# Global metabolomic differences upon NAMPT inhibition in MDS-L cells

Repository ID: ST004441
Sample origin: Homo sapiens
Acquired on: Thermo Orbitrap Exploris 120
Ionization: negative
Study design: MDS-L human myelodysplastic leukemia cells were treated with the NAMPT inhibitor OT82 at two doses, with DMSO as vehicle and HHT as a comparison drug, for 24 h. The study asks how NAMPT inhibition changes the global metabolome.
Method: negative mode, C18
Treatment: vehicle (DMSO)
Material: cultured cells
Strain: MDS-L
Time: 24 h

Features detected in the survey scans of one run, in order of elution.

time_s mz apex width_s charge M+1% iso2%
170 446.170 4.0e4 2 - - -
170 115.921 3.9e4 5 - - -
170 160.912 3.8e4 3 - - -
170 442.266 3.3e4 4 - - -
170 337.205 1.4e5 10 - - -
170 136.991 6.1e4 5 - - -
170 408.269 5.9e4 3 - - -
170 367.270 5.8e4 4 - - -
170 417.211 5.2e4 21 - - -
170 218.852 5.0e4 11 - - -
170 501.398 4.3e4 11 - - -
170 812.545 4.3e4 1 - - -
170 445.335 3.4e4 3 - - -
170 699.478 3.2e4 5 - - -
170 571.513 3.8e5 2 1 32 -
170 415.307 6.1e4 1 - - -
170 129.976 4.9e4 26 - - -
170 715.610 4.6e4 2 - - -
170 838.559 4.2e4 2 - - -
171 313.078 5.9e4 2 - - -
171 738.508 5.6e4 10 - - -
171 858.522 5.4e4 6 - - -
171 245.139 3.2e4 6 - - -
171 239.129 3.1e4 3 - - -
171 73.030 5.0e4 5 - - -
171 116.035 4.6e4 6 - - -
171 248.973 4.5e4 5 - - -
171 698.471 4.4e4 2 - - -
171 147.019 3.6e4 8 - - -
171 211.098 3.4e4 4 - - -
171 99.926 2.7e5 6 - - -
171 160.936 2.0e5 34 - - -
171 323.220 1.2e5 3 - - -
171 865.572 7.1e4 14 - - -
171 199.170 6.2e4 4 - - -
171 301.093 4.2e4 2 - - -
171 239.092 4.1e4 8 - - -
171 392.284 4.0e4 8 - - -
171 329.124 3.5e4 6 - - -
171 299.259 1.4e5 4 - - -
171 203.056 8.1e4 35 - - -
171 285.134 6.6e4 8 - - -
171 528.273 4.3e4 5 - - -
171 213.113 4.2e4 2 - - -
171 159.103 4.2e4 2 - - -
171 211.060 4.2e4 5 - - -
171 257.846 4.1e4 5 - - -
171 887.564 3.7e4 5 - - -
172 212.979 4.9e4 32 - - -
172 329.161 4.6e4 15 - - -
172 359.135 2.8e4 4 - - -
172 180.957 5.7e4 4 - - -
172 618.485 5.2e4 9 - - -
172 134.047 4.7e4 7 - - -
172 614.563 4.6e4 7 - - -
172 307.095 3.6e4 3 - - -
172 863.565 3.9e5 26 1 51 -
172 537.384 1.9e5 28 - - -
172 169.087 5.1e4 8 - - -
172 779.570 4.4e4 2 - - -
172 315.109 3.7e4 2 - - -
172 724.988 3.7e4 4 - - -
172 479.356 3.3e4 8 - - -
172 351.221 2.9e4 2 - - -
172 586.532 5.2e4 2 - - -
172 311.981 4.1e4 5 - - -
172 338.209 3.5e4 2 - - -
172 699.980 3.4e4 4 - - -
172 679.547 3.0e4 2 - - -
172 369.267 3.0e4 5 - - -
173 365.247 1.8e5 2 - - -
173 367.244 6.2e4 2 - - -
173 536.406 5.5e4 14 - - -
173 83.025 3.1e5 1 - - -
173 450.297 4.9e4 12 - - -
173 176.884 4.8e4 12 - - -
173 221.067 4.0e4 14 - - -
173 883.534 1.4e5 22 1 68 -
173 128.933 4.1e4 19 - - -
174 571.513 3.9e5 2 1 42 -
174 113.989 5.4e4 38 - - -
174 720.497 4.6e4 7 - - -
174 393.313 4.4e4 5 - - -
174 146.908 4.3e4 2 - - -
174 711.479 4.2e4 3 - - -
174 701.539 4.0e4 13 - - -
174 495.318 4.0e4 5 - - -
174 249.153 4.0e4 3 - - -
174 395.293 4.0e4 8 - - -
174 269.103 4.0e4 14 - - -
174 145.027 3.7e4 13 - - -
174 773.534 3.6e4 4 - - -
174 135.043 3.5e4 9 - - -
174 173.118 4.6e4 14 - - -
174 100.926 4.3e4 4 - - -
174 299.045 4.1e4 5 - - -
174 712.988 3.1e4 3 - - -
174 156.001 2.9e4 2 - - -
174 94.981 1.5e5 59 - - -
174 305.249 1.0e5 2 - - -
174 185.046 5.9e4 5 - - -
174 95.952 5.2e4 5 - - -
174 199.098 5.1e4 14 - - -
174 227.129 5.0e4 12 - - -
174 539.326 4.1e4 12 - - -
174 215.129 3.3e4 5 - - -
174 325.275 5.8e4 2 - - -
174 161.936 3.7e4 2 - - -
174 680.478 3.7e4 6 - - -
174 285.134 3.5e4 4 - - -
175 712.486 4.4e4 2 - - -
175 247.082 4.3e4 7 - - -
175 183.066 4.1e4 3 - - -
175 765.527 3.2e4 6 - - -
175 769.503 3.1e4 3 - - -
175 339.327 6.2e4 2 - - -
175 454.274 5.9e4 4 - - -
175 367.269 5.1e4 2 - - -
175 211.060 3.7e4 3 - - -
175 135.971 9.8e4 58 - - -
175 391.289 5.0e4 4 - - -
175 145.087 4.7e4 4 - - -
175 467.232 4.2e4 7 - - -
175 421.148 3.2e4 2 - - -
175 761.517 3.1e4 2 - - -
175 415.306 3.1e4 2 - - -
175 116.894 3.0e4 6 - - -
175 450.271 4.7e4 5 - - -
175 711.981 4.6e4 1 - - -
175 838.559 4.5e4 5 - - -
175 143.108 4.3e4 19 - - -
175 571.326 4.1e4 4 - - -
175 71.014 4.0e4 2 - - -
175 445.336 3.1e4 2 - - -
175 285.207 3.1e4 3 - - -
175 793.580 3.1e4 5 - - -
176 524.276 6.2e4 2 - - -
176 199.170 5.0e4 9 - - -
176 158.912 3.9e4 4 - - -
176 138.020 3.5e4 4 - - -
176 122.024 2.8e4 4 - - -
176 156.001 4.3e4 1 - - -
176 287.150 3.8e4 7 - - -
176 114.020 5.9e4 3 - - -
176 671.298 3.2e4 4 - - -
177 249.985 5.0e4 14 - - -
177 271.228 3.8e4 2 - - -
177 302.073 2.8e4 2 - - -
177 305.023 4.0e4 2 - - -
177 597.529 3.8e4 2 - - -
177 137.024 4.8e4 10 - - -
177 527.253 4.5e4 6 - - -
177 333.156 3.8e4 6 - - -
177 654.462 3.7e4 5 - - -
177 126.936 7.1e4 9 - - -
177 299.114 4.3e4 5 - - -
177 790.560 4.0e4 4 - - -
177 549.290 3.8e4 7 - - -
177 215.051 3.8e4 6 - - -
177 858.523 3.4e4 4 - - -
177 569.283 3.0e4 5 - - -
177 73.029 2.9e4 1 - - -
178 381.337 6.8e4 3 - - -
178 597.368 4.6e4 7 - - -
178 79.030 4.6e4 2 - - -
178 100.004 2.9e4 2 - - -
178 171.832 6.3e4 2 - - -
178 731.436 4.1e4 3 - - -
178 371.138 3.7e4 2 - - -
178 116.911 3.4e4 3 - - -
178 724.520 3.1e4 2 - - -
178 399.097 6.9e4 2 - - -
178 113.061 5.4e4 12 - - -
178 210.044 5.0e4 7 - - -
178 595.370 3.2e4 2 - - -
179 237.099 5.0e4 11 - - -
179 122.976 4.9e4 8 - - -
179 227.074 3.7e4 6 - - -
179 285.207 3.6e4 3 - - -
179 213.113 3.4e4 9 - - -
179 451.291 3.4e4 3 - - -
179 305.249 1.6e5 2 1 27 -
179 365.343 9.9e4 6 - - -
179 487.268 4.3e4 23 - - -
179 165.056 2.9e4 3 - - -
179 201.113 5.0e4 11 - - -
179 183.066 3.6e4 5 - - -
179 279.233 3.3e4 4 - - -
179 99.926 2.5e5 4 - - -
179 331.264 2.4e5 2 1 32 -
179 315.145 6.6e4 2 - - -
179 330.292 5.3e4 2 - - -
179 172.958 5.2e4 8 - - -
179 71.014 5.1e4 8 - - -
179 116.952 4.5e4 2 - - -
179 536.406 4.1e4 7 - - -
179 159.919 4.0e4 3 - - -
179 80.002 3.9e4 11 - - -
179 189.077 3.9e4 11 - - -
179 116.907 3.3e4 2 - - -
179 425.258 3.0e4 2 - - -
180 136.863 2.7e5 14 - - -
180 441.253 6.2e4 3 - - -
180 157.872 5.9e4 4 - - -
180 317.124 4.8e4 5 - - -
180 243.160 4.4e4 14 - - -
180 275.114 3.6e4 4 - - -
180 612.331 3.5e4 6 - - -
180 363.221 4.6e4 1 - - -
180 99.008 2.9e4 2 - - -
180 515.282 4.2e4 3 - - -
180 349.236 4.1e4 2 - - -
180 257.067 3.9e4 16 - - -
180 122.024 3.6e4 3 - - -
180 257.139 3.5e4 9 - - -
180 219.088 3.3e4 4 - - -
180 255.197 3.2e4 3 - - -
180 317.161 3.2e4 4 - - -
180 156.001 3.0e4 4 - - -
180 116.035 3.0e4 2 - - -
181 597.529 1.3e5 2 1 43 -
181 145.087 4.1e4 4 - - -
181 773.533 2.8e4 2 - - -
181 128.035 1.5e5 9 - - -
181 747.516 4.0e4 5 - - -
181 285.134 3.8e4 3 - - -
181 387.294 3.7e4 11 - - -
181 87.045 3.3e4 4 - - -
181 202.970 3.1e4 3 - - -
181 240.081 5.7e4 25 - - -
181 116.964 3.2e4 2 - - -
181 116.911 3.0e4 3 - - -
181 720.497 4.4e4 6 - - -
181 731.436 3.6e4 5 - - -
181 135.043 3.5e4 5 - - -
181 162.866 3.4e4 2 - - -
181 116.893 3.2e4 4 - - -
181 138.020 3.1e4 3 - - -
182 341.270 5.0e4 3 - - -
182 306.201 4.3e4 9 - - -
182 143.021 4.0e4 12 - - -
182 501.398 3.6e4 8 - - -
182 392.284 4.9e4 4 - - -
182 614.563 3.9e4 13 - - -
182 131.071 3.0e4 3 - - -
182 391.289 3.9e4 2 - - -
182 136.893 3.8e4 12 - - -
182 166.023 3.3e4 4 - - -
182 288.778 5.8e4 16 - - -
182 887.565 4.0e4 9 - - -
182 571.326 3.8e4 7 - - -
182 272.971 3.7e4 6 - - -
182 393.313 3.6e4 5 - - -
182 202.906 3.2e4 3 - - -
182 513.365 3.0e4 2 - - -
182 367.215 2.8e4 4 - - -
183 311.296 2.4e5 4 1 23 -
183 833.519 7.5e4 12 - - -
183 367.270 7.0e4 14 - - -
183 169.087 4.4e4 2 - - -
183 269.212 4.2e4 11 - - -
183 155.035 3.6e4 11 - - -
183 705.572 3.0e4 4 - - -
183 127.040 1.1e5 7 - - -
183 139.007 2.9e4 4 - - -
183 99.926 2.5e5 2 - - -
183 121.030 1.2e5 17 - - -
183 198.932 1.1e5 21 - - -
183 305.023 4.7e4 4 - - -
183 83.050 3.7e4 18 - - -
184 275.150 4.1e4 2 - - -
184 185.045 4.1e4 2 - - -
184 508.282 3.6e4 2 - - -
184 330.292 3.6e4 2 - - -
184 80.002 3.6e4 6 - - -
184 357.156 2.9e4 2 - - -
184 538.387 2.9e4 4 - - -
184 366.222 8.2e4 2 - - -
184 211.134 3.4e4 2 - - -
184 371.138 3.0e4 6 - - -
184 127.001 3.9e5 4 - - -
184 143.991 1.9e5 48 - - -
184 118.970 8.9e4 5 - - -
184 279.164 6.3e4 12 - - -
184 113.024 5.9e4 2 - - -
184 307.195 5.1e4 7 - - -
184 87.020 4.5e4 4 - - -
184 249.153 3.7e4 4 - - -
184 299.114 3.5e4 6 - - -
184 255.197 3.0e4 2 - - -
184 89.024 1.4e5 13 - - -
184 119.933 7.6e4 17 - - -
184 227.129 3.7e4 12 - - -
184 329.161 3.7e4 7 - - -
184 711.479 3.6e4 3 - - -
184 79.030 3.4e4 5 - - -
184 595.370 2.9e4 2 - - -
185 116.951 3.9e4 5 - - -
185 276.054 3.4e4 4 - - -
185 345.028 3.1e4 4 - - -
185 99.926 2.7e5 9 - - -
185 171.832 4.7e4 2 - - -
185 654.462 4.4e4 8 - - -
185 570.331 3.8e4 5 - - -
185 249.985 3.6e4 1 - - -
185 680.549 3.1e4 2 - - -
185 222.125 5.9e4 29 - - -
185 115.004 5.0e4 54 - - -
185 301.094 3.2e4 3 - - -
185 317.161 3.2e4 3 - - -
185 184.916 3.1e4 2 - - -
185 227.074 2.9e4 2 - - -
186 337.311 1.2e5 4 - - -
186 321.211 4.9e4 14 - - -
186 128.933 4.1e4 9 - - -
186 147.019 4.1e4 2 - - -
186 222.121 3.1e4 3 - - -
186 671.298 2.9e4 2 - - -
186 395.151 2.3e5 3 1 19 -
186 323.220 1.7e5 3 1 21 -
186 158.912 4.4e4 6 - - -
186 121.016 3.1e4 2 - - -
186 765.528 3.1e4 1 - - -
186 313.192 3.1e5 2 - - -
186 340.210 1.7e5 3 1 16 -
186 393.296 9.2e4 27 - - -
186 392.284 5.6e4 4 - - -
186 95.952 5.5e4 8 - - -
186 789.592 4.9e4 3 - - -
186 247.082 4.4e4 4 - - -
186 271.082 4.3e4 11 - - -
186 865.572 4.2e4 3 - - -
186 275.114 4.0e4 3 - - -
186 885.544 3.5e4 4 - - -
186 307.096 3.4e4 1 - - -
187 115.921 7.2e4 21 - - -
187 355.158 6.8e4 1 - - -
187 291.210 6.7e4 2 - - -
187 241.996 6.7e4 5 - - -
187 66.018 6.4e4 2 - - -
187 130.957 4.4e4 16 - - -
187 887.565 4.2e4 14 - - -
187 171.030 3.9e4 5 - - -
187 289.093 3.3e4 9 - - -
187 486.273 2.9e4 3 - - -
187 533.455 3.8e5 2 1 37 -
187 729.626 3.7e5 3 1 55 13
187 495.318 1.8e5 3 1 28 -
187 301.239 1.4e5 2 - - -
187 561.438 1.2e5 3 1 44 -
187 315.189 8.3e4 3 - - -
187 807.603 7.0e4 2 - - -
187 159.030 6.3e4 2 - - -
187 588.528 6.1e4 2 - - -
187 680.478 5.3e4 9 - - -
187 302.073 4.7e4 9 - - -
187 889.581 4.2e4 11 - - -
187 135.043 4.1e4 2 - - -
187 513.355 4.0e4 4 - - -
187 276.058 3.9e4 2 - - -
187 357.280 3.6e4 2 - - -
187 233.103 3.2e4 4 - - -
187 515.282 3.0e4 2 - - -
187 116.912 2.9e4 4 - - -
187 120.032 1.7e5 175 - - -
187 112.955 1.2e5 7 - - -
187 500.278 7.5e4 8 - - -
187 704.569 6.8e4 15 - - -
187 68.002 5.5e4 8 - - -
187 314.195 4.5e4 3 - - -
187 96.020 3.6e4 4 - - -
187 211.061 3.4e4 3 - - -
187 134.047 3.3e4 6 - - -
187 399.975 5.1e4 12 - - -
188 171.832 7.2e4 3 - - -
188 223.798 4.4e4 6 - - -
188 203.074 3.8e4 5 - - -
188 215.129 3.7e4 1 - - -
188 571.326 3.6e4 6 - - -
188 369.268 3.2e4 2 - - -
188 239.093 4.0e4 6 - - -
188 221.067 4.0e4 13 - - -
188 138.020 3.9e4 6 - - -
188 79.018 3.5e4 12 - - -
188 419.239 5.2e4 4 - - -
188 122.976 4.2e4 17 - - -
188 320.221 3.2e4 3 - - -
188 287.994 6.2e4 21 - - -
188 559.471 5.5e4 1 - - -
188 450.297 4.4e4 6 - - -
188 113.061 4.4e4 11 - - -
188 313.129 3.5e4 5 - - -
188 378.294 2.9e4 5 - - -
189 180.034 1.4e5 7 - - -
189 538.377 3.2e4 4 - - -
189 96.009 3.2e4 5 - - -
189 377.236 2.2e5 2 - - -
189 242.176 6.1e4 2 - - -
189 117.019 4.8e4 12 - - -
189 227.074 3.7e4 15 - - -
